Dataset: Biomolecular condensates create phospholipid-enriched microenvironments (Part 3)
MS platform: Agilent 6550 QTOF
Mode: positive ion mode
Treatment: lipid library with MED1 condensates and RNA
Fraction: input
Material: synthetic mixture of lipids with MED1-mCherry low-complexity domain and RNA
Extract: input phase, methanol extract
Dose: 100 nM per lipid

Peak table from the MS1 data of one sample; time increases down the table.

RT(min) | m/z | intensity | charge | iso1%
25.47 | 298.203 | 3.6e3 | - | -
25.47 | 289.139 | 3.6e3 | - | -
25.47 | 258.242 | 3.0e3 | - | -
25.48 | 347.181 | 4.6e4 | - | -
25.48 | 169.084 | 4.3e4 | - | -
25.48 | 209.115 | 4.0e4 | - | -
25.48 | 238.223 | 2.4e4 | - | -
25.48 | 273.218 | 1.6e4 | - | -
25.48 | 255.230 | 1.3e4 | - | -
25.48 | 287.234 | 8.9e3 | - | -
25.48 | 223.123 | 8.6e3 | - | -
25.48 | 155.031 | 7.9e3 | - | -
25.48 | 275.235 | 7.0e3 | - | -
25.48 | 281.173 | 7.0e3 | - | -
25.48 | 217.120 | 6.3e3 | - | -
25.48 | 279.228 | 6.1e3 | - | -
25.48 | 247.166 | 6.1e3 | - | -
25.48 | 367.990 | 5.3e3 | - | -
25.48 | 303.266 | 4.8e3 | - | -
25.48 | 272.256 | 4.5e3 | - | -
25.48 | 275.198 | 3.6e3 | - | -
25.48 | 99.079 | 3.6e3 | - | -
25.48 | 146.079 | 3.3e3 | - | -
25.50 | 265.251 | 1.8e4 | - | -
25.50 | 209.078 | 1.6e4 | - | -
25.50 | 285.169 | 1.2e4 | - | -
25.50 | 181.048 | 1.1e4 | - | -
25.50 | 109.100 | 7.4e3 | - | -
25.50 | 211.168 | 6.4e3 | - | -
25.50 | 301.173 | 5.3e3 | - | -
25.50 | 190.105 | 4.7e3 | - | -
25.50 | 271.196 | 4.7e3 | - | -
25.50 | 270.141 | 4.2e3 | - | -
25.50 | 105.032 | 3.5e3 | - | -
25.50 | 107.068 | 3.5e3 | - | -
25.50 | 289.178 | 3.1e3 | - | -
25.50 | 263.161 | 3.0e3 | - | -
25.50 | 194.118 | 2.9e3 | - | -
25.50 | 156.071 | 2.7e3 | - | -
25.52 | 104.990 | 8.9e3 | - | -
